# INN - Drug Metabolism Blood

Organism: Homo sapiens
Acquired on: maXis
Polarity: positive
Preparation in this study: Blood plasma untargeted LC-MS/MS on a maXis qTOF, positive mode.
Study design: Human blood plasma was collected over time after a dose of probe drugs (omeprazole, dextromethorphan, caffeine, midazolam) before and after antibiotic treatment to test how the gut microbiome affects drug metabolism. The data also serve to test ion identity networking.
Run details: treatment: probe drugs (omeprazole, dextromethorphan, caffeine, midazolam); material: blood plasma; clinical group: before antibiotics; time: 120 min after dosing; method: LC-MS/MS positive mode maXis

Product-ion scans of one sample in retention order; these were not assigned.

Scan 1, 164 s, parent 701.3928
{701.3973, 1.00} {644.0073, 0.78} {645.0146, 0.11} {466.8705, 0.09} {529.1745, 0.09} {126.0574, 0.09} {222.1458, 0.08} {646.0082, 0.08} {584.0828, 0.07} {197.1339, 0.07}

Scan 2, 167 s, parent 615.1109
{439.0812, 1.00} {440.0905, 0.31} {535.1384, 0.31} {535.1766, 0.28} {615.1100, 0.23} {537.1729, 0.17} {369.9790, 0.15} {441.1058, 0.14} {290.9917, 0.13} {326.9653, 0.12}

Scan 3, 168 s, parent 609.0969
{433.0626, 1.00} {434.0655, 0.28} {609.0956, 0.20} {451.0742, 0.18} {436.0730, 0.14} {268.9796, 0.14} {588.4997, 0.13} {203.0420, 0.13} {221.0427, 0.11} {337.1405, 0.11}

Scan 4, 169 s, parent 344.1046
{344.1081, 1.00} {198.0588, 0.20} {136.0764, 0.08} {329.0880, 0.07} {285.1149, 0.07} {311.1262, 0.06} {296.0997, 0.06} {149.0732, 0.05} {151.1000, 0.04} {310.1100, 0.04}

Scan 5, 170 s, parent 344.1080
{344.1065, 1.00} {198.0596, 0.24} {151.0968, 0.08} {329.0883, 0.06} {136.0751, 0.05} {179.0304, 0.05} {280.1094, 0.05} {180.0485, 0.04} {285.1159, 0.04} {296.1018, 0.03}

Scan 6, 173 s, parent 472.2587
{472.2542, 1.00} {470.2176, 0.12} {266.9780, 0.11} {103.0743, 0.10} {304.9814, 0.10} {292.0337, 0.10} {375.2067, 0.10} {133.0845, 0.09} {368.9533, 0.09} {433.9535, 0.09}

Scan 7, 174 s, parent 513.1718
{337.1424, 1.00} {338.1486, 0.28} {513.1693, 0.16} {337.0749, 0.11} {389.6698, 0.11} {329.2496, 0.10} {339.1541, 0.10} {356.8799, 0.10} {473.0500, 0.09} {381.0339, 0.08}

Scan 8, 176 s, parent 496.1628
{303.1970, 1.00} {285.1866, 0.40} {257.1935, 0.31} {321.2042, 0.27} {227.1398, 0.12} {494.1778, 0.11} {320.1293, 0.11} {321.1331, 0.11} {322.2087, 0.10} {258.1917, 0.10}

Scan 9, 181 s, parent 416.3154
{416.3167, 1.00} {299.1378, 0.88} {136.0075, 0.14} {188.1043, 0.14} {355.1514, 0.13} {223.0999, 0.12} {300.9159, 0.12} {355.0954, 0.12} {182.0844, 0.11} {310.1014, 0.11}

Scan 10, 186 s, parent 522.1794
{346.1483, 1.00} {522.1799, 0.47} {261.0608, 0.30} {350.2276, 0.27} {347.1741, 0.11} {219.0479, 0.11} {259.1048, 0.11} {299.1001, 0.09} {336.9771, 0.09} {446.1951, 0.08}

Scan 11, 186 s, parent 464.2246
{464.2218, 1.00} {288.1581, 0.29} {299.1376, 0.22} {289.1595, 0.13} {297.1237, 0.11} {462.3749, 0.09} {247.1024, 0.07} {403.1768, 0.07} {177.1160, 0.06} {271.2237, 0.06}

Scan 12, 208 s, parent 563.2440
{387.2155, 1.00} {563.2402, 0.64} {389.0544, 0.11} {308.9767, 0.10} {523.5596, 0.10} {368.2465, 0.09} {340.9676, 0.09} {389.1713, 0.09} {288.9048, 0.09} {351.1057, 0.08}

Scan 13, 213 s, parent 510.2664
{334.2366, 1.00} {339.2657, 0.35} {184.0747, 0.31} {335.2620, 0.12} {431.0896, 0.11} {199.1497, 0.11} {314.2683, 0.11} {150.9981, 0.10} {407.0035, 0.10} {196.9288, 0.09}

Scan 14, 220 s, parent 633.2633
{633.2596, 1.00} {299.1407, 0.24} {631.2599, 0.11} {327.1403, 0.11} {301.1198, 0.10} {399.1504, 0.10} {429.1637, 0.10} {175.9822, 0.07} {408.1619, 0.07} {480.0064, 0.06}

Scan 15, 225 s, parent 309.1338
{309.1320, 1.00} {262.1485, 0.11} {293.2466, 0.10} {135.0832, 0.07} {249.0861, 0.06} {205.0953, 0.06}

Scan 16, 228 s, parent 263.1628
{263.1627, 1.00} {204.8406, 0.11} {257.0763, 0.08} {84.9628, 0.07} {174.9925, 0.07} {215.9913, 0.06} {226.0566, 0.05}

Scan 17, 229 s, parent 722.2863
{299.1396, 1.00} {418.1431, 0.71} {704.2647, 0.39} {300.1371, 0.26} {406.1354, 0.16} {436.1491, 0.09} {287.1435, 0.07} {705.2114, 0.06} {407.1460, 0.06} {482.9269, 0.06}

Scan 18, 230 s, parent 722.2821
{299.1414, 1.00} {418.1437, 0.68} {704.2742, 0.24} {300.1430, 0.19} {419.1512, 0.11} {407.1562, 0.10} {705.2915, 0.10} {287.1358, 0.07} {722.2813, 0.07} {297.1192, 0.06}

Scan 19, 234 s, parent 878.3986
{308.1261, 1.00} {593.2629, 0.20} {309.1307, 0.18} {326.1374, 0.11} {594.2636, 0.08} {327.1424, 0.04} {310.1296, 0.03}

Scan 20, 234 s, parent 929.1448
{644.0124, 1.00} {308.1273, 0.74} {911.4302, 0.18} {309.1310, 0.14} {308.2688, 0.09} {645.0140, 0.09} {775.4195, 0.09} {806.9130, 0.09} {310.1318, 0.08} {581.8320, 0.08}

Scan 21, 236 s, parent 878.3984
{308.1268, 1.00} {593.2637, 0.32} {309.1294, 0.10} {326.1343, 0.08} {594.2774, 0.05} {310.1296, 0.04} {839.3007, 0.03} {595.2677, 0.02} {873.4704, 0.02}

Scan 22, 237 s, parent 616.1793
{616.1741, 1.00} {540.0179, 0.39} {557.1555, 0.24} {597.2169, 0.24} {477.9871, 0.23} {476.8329, 0.22} {391.9772, 0.20} {393.9930, 0.20} {610.3126, 0.19} {355.1266, 0.18}

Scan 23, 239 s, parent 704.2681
{644.0098, 1.00} {299.1401, 0.51} {642.8062, 0.17} {602.8248, 0.14} {418.1357, 0.13} {644.9889, 0.12} {464.9605, 0.11} {646.0317, 0.11} {592.8547, 0.10} {645.0276, 0.10}

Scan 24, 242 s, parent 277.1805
{277.1789, 1.00} {194.8681, 0.11} {217.1269, 0.10} {164.9433, 0.07} {246.9889, 0.07} {194.9732, 0.04}

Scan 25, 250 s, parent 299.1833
{299.1835, 1.00} {266.1523, 0.05} {297.2193, 0.05} {281.2095, 0.05} {253.1771, 0.05} {281.1300, 0.05} {232.9253, 0.04} {123.1192, 0.04} {272.1561, 0.04} {215.1701, 0.03}

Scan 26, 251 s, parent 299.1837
{299.1862, 1.00} {165.1300, 0.12} {223.0516, 0.11} {276.0742, 0.09} {245.2147, 0.09} {253.1733, 0.09} {225.1179, 0.08} {224.9874, 0.07}

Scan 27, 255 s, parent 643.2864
{643.2832, 1.00} {461.2010, 0.55} {481.2308, 0.33} {301.1104, 0.28} {540.2023, 0.26} {121.1043, 0.25} {587.3443, 0.23} {110.9761, 0.23} {490.9826, 0.23} {641.2851, 0.23}

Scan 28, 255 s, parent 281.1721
{281.1730, 1.00} {223.1334, 0.14} {169.0427, 0.10} {257.8706, 0.07} {265.1532, 0.07}

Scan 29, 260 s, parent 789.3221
{184.0748, 1.00} {786.5991, 0.31} {299.1417, 0.19} {185.0816, 0.14} {787.5977, 0.10} {789.3198, 0.08} {301.1505, 0.07} {357.2089, 0.06} {729.3112, 0.06} {448.8015, 0.06}

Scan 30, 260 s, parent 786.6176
{184.0738, 1.00} {185.0718, 0.19} {299.1414, 0.19} {289.1884, 0.14} {783.5721, 0.12} {563.0637, 0.12} {696.0920, 0.12} {644.0824, 0.12} {253.1610, 0.10} {487.2376, 0.10}

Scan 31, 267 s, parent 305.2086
{305.2095, 1.00} {169.1997, 0.10} {241.0296, 0.09} {152.9779, 0.08} {285.1849, 0.08} {121.1027, 0.08} {279.1470, 0.08} {278.8067, 0.07} {188.9572, 0.07} {303.1397, 0.07}

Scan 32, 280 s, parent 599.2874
{313.1527, 1.00} {314.1636, 0.38} {299.1388, 0.12} {540.2433, 0.10} {203.1489, 0.09} {360.8032, 0.08} {284.1600, 0.08} {429.2342, 0.08} {285.1545, 0.08} {313.0773, 0.08}

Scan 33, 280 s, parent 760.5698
{184.0730, 1.00} {620.9959, 0.07} {643.2338, 0.05} {671.7167, 0.04} {124.9998, 0.04} {447.1924, 0.04} {300.1315, 0.04} {641.3661, 0.04} {457.9902, 0.04} {164.9290, 0.03}

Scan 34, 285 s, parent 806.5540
{184.0743, 1.00} {749.5018, 0.09} {225.0168, 0.09} {200.0226, 0.07} {803.4767, 0.07} {386.2783, 0.07} {104.1055, 0.06} {125.0001, 0.06} {177.0287, 0.06} {550.4994, 0.06}

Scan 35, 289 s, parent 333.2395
{333.2435, 1.00} {139.0029, 0.06} {331.2720, 0.04} {131.0863, 0.04} {154.1276, 0.04} {241.2715, 0.03} {331.2435, 0.03} {226.9032, 0.02}

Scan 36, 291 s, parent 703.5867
{184.0764, 1.00} {643.9914, 0.11} {685.5667, 0.09} {185.0833, 0.08} {403.3066, 0.06} {423.1664, 0.06} {125.0004, 0.05} {412.8605, 0.05} {686.0261, 0.05} {184.0113, 0.05}

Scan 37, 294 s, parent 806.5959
{184.0743, 1.00} {185.0767, 0.11} {749.5109, 0.06} {625.5360, 0.06} {524.3575, 0.04} {626.5226, 0.04} {86.1014, 0.03} {477.4171, 0.03} {646.6516, 0.03} {745.4796, 0.03}

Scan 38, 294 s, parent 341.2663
{341.2641, 1.00} {327.1729, 0.09} {172.9596, 0.06} {191.1779, 0.05} {205.2051, 0.05}

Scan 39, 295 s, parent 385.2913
{385.2948, 1.00} {80.9466, 0.13} {183.0657, 0.13} {356.0999, 0.09} {344.1385, 0.08} {351.2921, 0.08} {359.2135, 0.06}

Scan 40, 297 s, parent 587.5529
{587.5504, 1.00} {299.1349, 0.13} {499.2175, 0.12} {161.1293, 0.10} {262.9307, 0.09} {413.1547, 0.08} {296.1553, 0.07} {270.0966, 0.07} {279.2398, 0.07} {302.1383, 0.07}

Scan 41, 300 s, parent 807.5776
{184.0744, 1.00} {807.5844, 0.12} {749.5247, 0.03} {323.1603, 0.03} {186.0742, 0.03} {207.1013, 0.03} {730.1888, 0.03} {117.9033, 0.03} {423.2925, 0.03} {151.9020, 0.03}

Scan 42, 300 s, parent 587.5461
{587.5451, 1.00} {530.2670, 0.17} {299.1478, 0.13} {289.2218, 0.08} {445.2689, 0.08} {555.3698, 0.08} {176.9856, 0.07} {296.0142, 0.07} {378.0814, 0.07} {507.2922, 0.07}

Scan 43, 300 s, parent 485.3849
{431.3440, 1.00} {217.0876, 0.96} {482.3447, 0.83} {403.3159, 0.79} {414.3246, 0.77} {319.2621, 0.72} {461.8002, 0.68} {423.3426, 0.64} {211.1626, 0.62} {279.0853, 0.62}

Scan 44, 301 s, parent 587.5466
{587.5513, 1.00} {498.4356, 0.07} {533.4664, 0.05} {573.5057, 0.05} {335.1266, 0.05} {343.2297, 0.05} {201.0357, 0.04} {531.0637, 0.04} {545.3632, 0.04} {533.4213, 0.04}

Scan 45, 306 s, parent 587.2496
{299.1438, 1.00} {301.1253, 0.56} {300.1439, 0.40} {478.3348, 0.33} {512.0208, 0.33} {199.1235, 0.31} {135.1018, 0.29} {235.2442, 0.28} {149.1298, 0.27} {378.2624, 0.27}

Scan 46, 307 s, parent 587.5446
{587.5485, 1.00} {558.0123, 0.09} {309.2373, 0.08} {555.3734, 0.06} {288.1505, 0.06} {521.3499, 0.05} {584.2349, 0.05} {306.2531, 0.05} {476.3262, 0.05} {301.1158, 0.05}

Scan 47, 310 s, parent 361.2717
{361.2688, 1.00} {354.2744, 0.06} {265.0207, 0.06} {310.1174, 0.05} {278.2486, 0.05} {305.1773, 0.04} {199.0254, 0.04} {151.0105, 0.04} {285.9647, 0.04} {345.1737, 0.03}

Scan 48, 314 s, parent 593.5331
{593.5303, 1.00} {575.5190, 0.30} {279.2340, 0.18} {577.5258, 0.13} {591.4348, 0.09} {137.1349, 0.09} {161.1295, 0.08} {123.1173, 0.07} {161.0636, 0.07} {324.2383, 0.07}

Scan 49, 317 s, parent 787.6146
{184.0743, 1.00} {787.6052, 0.20} {185.0780, 0.08} {783.5671, 0.03}

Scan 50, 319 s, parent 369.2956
{369.2961, 1.00} {171.0351, 0.08} {215.1295, 0.08} {283.2615, 0.08} {347.1642, 0.08} {367.2723, 0.08} {169.0075, 0.06} {324.3234, 0.06} {355.0677, 0.04}

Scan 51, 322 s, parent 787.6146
{184.0739, 1.00} {787.6030, 0.22} {784.5750, 0.05} {185.0765, 0.05} {783.5715, 0.05}

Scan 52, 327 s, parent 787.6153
{184.0741, 1.00} {185.0767, 0.07} {783.5760, 0.05} {784.5792, 0.04}

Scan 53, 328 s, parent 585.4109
{361.2339, 1.00} {585.4036, 0.60} {299.1400, 0.47} {362.2364, 0.27} {300.1421, 0.14} {327.2503, 0.13} {487.3119, 0.10} {125.0205, 0.10} {569.4639, 0.10} {83.0821, 0.09}

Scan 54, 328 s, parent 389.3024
{389.2996, 1.00} {137.0633, 0.08} {167.1215, 0.08} {153.0022, 0.06} {387.2001, 0.06} {236.1689, 0.06} {233.0151, 0.06} {327.2215, 0.05} {387.2447, 0.05} {242.9819, 0.04}

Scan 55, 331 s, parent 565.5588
{563.4282, 1.00} {339.2522, 0.62} {310.3094, 0.18} {340.2539, 0.16} {282.2779, 0.11} {327.3334, 0.09} {309.3298, 0.09} {299.3055, 0.08} {281.2965, 0.06} {283.2832, 0.05}

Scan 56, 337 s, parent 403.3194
{403.3165, 1.00} {401.2618, 0.24} {255.1670, 0.14} {379.2736, 0.13} {337.9874, 0.13} {316.1091, 0.11} {206.0163, 0.09} {255.2022, 0.09} {384.3436, 0.09} {165.1647, 0.08}

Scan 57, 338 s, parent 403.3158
{403.3187, 1.00} {360.3282, 0.17} {294.1346, 0.12} {359.0143, 0.11} {138.0624, 0.11} {251.1419, 0.10} {163.1488, 0.09} {209.0935, 0.09} {285.1003, 0.09} {137.0636, 0.08}

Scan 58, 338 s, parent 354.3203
{331.3022, 1.00} {313.2992, 0.50} {354.3190, 0.48} {113.0793, 0.45} {332.3164, 0.35} {350.3240, 0.34} {131.0905, 0.20} {99.0627, 0.18} {247.2188, 0.12} {289.7250, 0.12}

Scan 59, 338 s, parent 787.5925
{184.0742, 1.00} {787.6041, 0.16} {783.5722, 0.06} {185.0794, 0.05} {784.5731, 0.02}

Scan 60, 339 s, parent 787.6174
{184.0741, 1.00} {185.0774, 0.12} {783.5732, 0.06} {784.5779, 0.05}

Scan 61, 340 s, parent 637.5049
{637.5075, 1.00} {634.4778, 0.16} {635.4258, 0.16} {500.7695, 0.15} {619.4227, 0.15} {437.2089, 0.14} {349.1689, 0.13} {599.5651, 0.13} {356.3524, 0.12} {123.1197, 0.11}

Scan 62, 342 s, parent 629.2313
{331.1060, 1.00} {629.2400, 0.67} {371.0999, 0.50} {356.0792, 0.28} {355.0804, 0.28} {344.1063, 0.23} {343.0996, 0.20} {204.1541, 0.16} {223.0644, 0.15} {591.3972, 0.15}

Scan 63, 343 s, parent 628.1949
{371.1020, 1.00} {355.0732, 0.75} {331.1053, 0.50} {373.0918, 0.23} {343.1067, 0.16} {372.0977, 0.16} {281.0520, 0.16} {357.0700, 0.16} {223.0645, 0.14} {445.1146, 0.14}

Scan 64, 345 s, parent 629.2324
{331.1026, 1.00} {629.2357, 0.56} {343.0998, 0.34} {332.1065, 0.25} {371.1024, 0.15} {355.0663, 0.13} {359.0276, 0.08} {373.0903, 0.08} {372.1057, 0.07} {627.3919, 0.07}

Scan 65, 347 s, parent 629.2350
{331.1014, 1.00} {629.2368, 0.35} {343.1024, 0.29} {332.1024, 0.19} {344.1094, 0.11} {299.1365, 0.06} {373.0978, 0.06} {283.1089, 0.06} {371.1007, 0.05} {333.1114, 0.04}

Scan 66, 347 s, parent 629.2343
{331.1044, 1.00} {629.2387, 0.54} {343.1023, 0.31} {332.1081, 0.14} {344.1018, 0.10} {355.0771, 0.08} {255.1168, 0.05} {627.4648, 0.05} {331.2918, 0.04} {608.7694, 0.04}

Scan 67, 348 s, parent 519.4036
{519.4014, 1.00} {239.1620, 0.90} {240.1689, 0.16} {263.2401, 0.13} {276.9405, 0.09} {377.2719, 0.09} {517.3757, 0.09} {391.3517, 0.08} {503.4219, 0.07} {188.9917, 0.07}

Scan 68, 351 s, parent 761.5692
{184.0746, 1.00} {758.5756, 0.05} {759.6140, 0.03} {185.0813, 0.03} {757.5746, 0.03} {504.3441, 0.03} {758.5110, 0.03} {685.1388, 0.02}

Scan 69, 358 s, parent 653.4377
{391.2007, 1.00} {393.1906, 0.50} {653.4362, 0.30} {375.1902, 0.26} {373.1899, 0.23} {371.1796, 0.22} {394.1964, 0.22} {114.0718, 0.16} {626.3989, 0.16} {651.4082, 0.16}

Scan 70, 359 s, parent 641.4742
{641.4652, 1.00} {361.2331, 0.61} {638.6196, 0.21} {357.0794, 0.11} {257.0785, 0.10} {613.2750, 0.10} {341.3168, 0.10} {409.2203, 0.10} {158.9908, 0.09} {275.0811, 0.09}

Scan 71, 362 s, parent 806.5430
{184.0745, 1.00} {804.5494, 0.06} {749.5060, 0.04} {185.0751, 0.04} {625.5336, 0.02}

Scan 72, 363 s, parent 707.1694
{707.1693, 1.00} {184.0781, 0.05} {373.0962, 0.04} {431.0921, 0.04} {223.0639, 0.03} {647.5668, 0.03} {80.9499, 0.03} {359.0186, 0.03} {299.0669, 0.03} {301.0608, 0.02}

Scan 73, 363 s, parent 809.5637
{184.0743, 1.00} {185.0768, 0.06} {749.5130, 0.02} {806.5685, 0.02}

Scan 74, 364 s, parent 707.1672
{707.1681, 1.00} {184.0736, 0.09} {431.0881, 0.07} {372.0952, 0.05} {705.5931, 0.05} {371.0974, 0.05} {374.1033, 0.05} {373.1006, 0.04} {538.2455, 0.04} {357.0665, 0.03}

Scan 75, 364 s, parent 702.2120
{371.1035, 1.00} {355.0690, 0.51} {372.1078, 0.41} {430.0942, 0.41} {429.0895, 0.41} {359.0298, 0.33} {297.0831, 0.29} {281.0519, 0.25} {560.5339, 0.24} {299.0631, 0.23}

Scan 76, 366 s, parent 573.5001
{573.4973, 1.00} {339.1630, 0.11} {300.8112, 0.11} {570.4199, 0.11} {571.4246, 0.10} {279.1537, 0.10} {292.1519, 0.09} {139.1136, 0.09} {236.2409, 0.09} {171.0948, 0.09}

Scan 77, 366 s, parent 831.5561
{184.0739, 1.00} {647.5050, 0.40} {771.4918, 0.37} {648.5001, 0.28} {772.5160, 0.19} {829.5573, 0.17} {146.9793, 0.15} {726.1004, 0.12} {184.8895, 0.11} {828.5841, 0.11}

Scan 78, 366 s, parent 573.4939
{573.4982, 1.00} {526.9627, 0.08} {541.4853, 0.08} {173.1563, 0.08} {165.9200, 0.08} {201.0176, 0.08} {218.9218, 0.07} {428.1574, 0.07} {269.9650, 0.06} {282.9803, 0.06}

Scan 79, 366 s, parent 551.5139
{282.2815, 1.00} {531.2556, 0.73} {549.3658, 0.72} {163.1450, 0.68} {531.4591, 0.67} {208.8927, 0.62} {353.2821, 0.60} {298.3478, 0.57} {184.8873, 0.55} {381.1088, 0.55}

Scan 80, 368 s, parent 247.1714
{124.0886, 1.00} {125.0886, 0.24} {247.1702, 0.21} {189.1105, 0.11} {124.0667, 0.10} {206.1462, 0.07} {165.1174, 0.05} {80.9507, 0.05} {149.0845, 0.05} {164.9688, 0.05}

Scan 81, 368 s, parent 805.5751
{184.0744, 1.00} {185.0788, 0.04} {146.9819, 0.04} {625.5214, 0.03} {749.5219, 0.02}

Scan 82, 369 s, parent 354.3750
{354.3799, 1.00} {308.9092, 0.15} {243.9592, 0.08} {237.7486, 0.06} {216.9182, 0.05} {252.1334, 0.05} {239.0907, 0.04} {285.8277, 0.04} {338.3414, 0.04}

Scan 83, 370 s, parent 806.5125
{184.0742, 1.00} {185.0762, 0.04} {625.5151, 0.03} {804.5474, 0.03} {749.5037, 0.02} {146.9807, 0.02}

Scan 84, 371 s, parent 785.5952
{184.0747, 1.00} {782.5701, 0.14} {783.5687, 0.09} {185.0759, 0.06} {781.5497, 0.04} {146.9823, 0.03}

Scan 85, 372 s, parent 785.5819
{184.0741, 1.00} {782.5698, 0.15} {185.0755, 0.07} {783.5803, 0.05} {781.5490, 0.04} {785.5845, 0.04} {723.4940, 0.02} {146.9815, 0.02} {598.4872, 0.02}

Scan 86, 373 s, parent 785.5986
{184.0740, 1.00} {782.5662, 0.15} {185.0787, 0.08} {783.5758, 0.07} {785.5954, 0.06} {781.5509, 0.06} {125.0016, 0.03} {146.9816, 0.03} {86.0975, 0.02} {186.0818, 0.02}

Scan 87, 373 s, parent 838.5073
{184.0739, 1.00} {780.5481, 0.34} {838.5012, 0.33} {835.6035, 0.23} {146.9793, 0.19} {721.4819, 0.15} {834.5912, 0.14} {836.6023, 0.14} {781.5510, 0.13} {372.9042, 0.12}

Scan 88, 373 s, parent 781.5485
{184.0741, 1.00} {781.5487, 0.26} {597.4846, 0.13} {721.4799, 0.12} {722.4847, 0.05} {575.5109, 0.04} {598.4948, 0.04} {387.2884, 0.03} {125.0029, 0.03} {190.9016, 0.02}

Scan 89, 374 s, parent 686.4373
{686.4346, 1.00} {517.4389, 0.18} {449.2467, 0.14} {525.3886, 0.14} {651.2065, 0.14} {233.1818, 0.14} {307.2163, 0.14} {391.2127, 0.14} {683.4269, 0.14} {390.3910, 0.13}

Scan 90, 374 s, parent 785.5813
{184.0746, 1.00} {782.5662, 0.11} {783.5809, 0.06} {781.5603, 0.04} {723.4930, 0.03} {185.0777, 0.03}

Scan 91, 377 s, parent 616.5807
{616.5835, 1.00} {129.0927, 0.13} {265.2722, 0.13} {540.0014, 0.12} {178.1162, 0.12} {361.2407, 0.11} {614.9964, 0.11} {280.8073, 0.10} {333.0493, 0.10} {393.9746, 0.10}

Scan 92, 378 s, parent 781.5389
{184.0737, 1.00} {597.4874, 0.10} {721.4800, 0.08} {146.9802, 0.06} {722.4799, 0.05} {598.4900, 0.05} {185.0788, 0.04} {387.2872, 0.03} {575.4885, 0.03}

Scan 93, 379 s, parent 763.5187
{184.0733, 1.00} {760.5813, 0.28} {759.5742, 0.13} {101.0724, 0.12} {185.0801, 0.10} {761.5832, 0.07} {647.5606, 0.06} {186.0789, 0.03} {648.5665, 0.03} {102.0765, 0.03}

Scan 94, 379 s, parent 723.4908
{685.4366, 1.00} {686.4415, 0.33} {663.4555, 0.14} {607.3955, 0.08} {551.3253, 0.06} {608.3959, 0.04} {685.3594, 0.03} {664.4532, 0.03} {495.2646, 0.03} {687.4433, 0.03}

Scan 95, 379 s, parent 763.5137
{184.0738, 1.00} {760.5782, 0.31} {101.0729, 0.31} {759.5745, 0.22} {185.0775, 0.18} {761.5835, 0.17} {647.5633, 0.07} {102.0761, 0.04} {186.0784, 0.04}

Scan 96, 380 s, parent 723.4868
{685.4360, 1.00} {686.4388, 0.27} {663.4550, 0.19} {664.4607, 0.04} {607.4019, 0.04} {687.4368, 0.04} {495.2643, 0.03} {685.3583, 0.03} {551.3296, 0.03} {608.3947, 0.03}

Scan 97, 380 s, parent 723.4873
{685.4369, 1.00} {686.4379, 0.32} {663.4495, 0.13} {607.3915, 0.09} {664.4614, 0.08} {551.3290, 0.07} {495.2611, 0.05} {687.4423, 0.05} {608.3949, 0.03} {552.3287, 0.03}

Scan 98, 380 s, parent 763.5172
{184.0745, 1.00} {760.5773, 0.19} {759.5726, 0.15} {185.0775, 0.11} {101.0720, 0.10} {761.5897, 0.08} {186.0773, 0.04} {647.5528, 0.03}

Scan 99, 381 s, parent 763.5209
{184.0746, 1.00} {760.5753, 0.21} {759.5676, 0.19} {101.0731, 0.17} {185.0768, 0.10} {761.5768, 0.07} {647.5572, 0.03} {102.0764, 0.02}

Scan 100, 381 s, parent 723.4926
{685.4364, 1.00} {686.4382, 0.24} {663.4512, 0.11} {687.4417, 0.06} {664.4608, 0.05} {551.3301, 0.04} {496.2701, 0.04} {607.3890, 0.03} {552.3400, 0.02} {495.2680, 0.02}
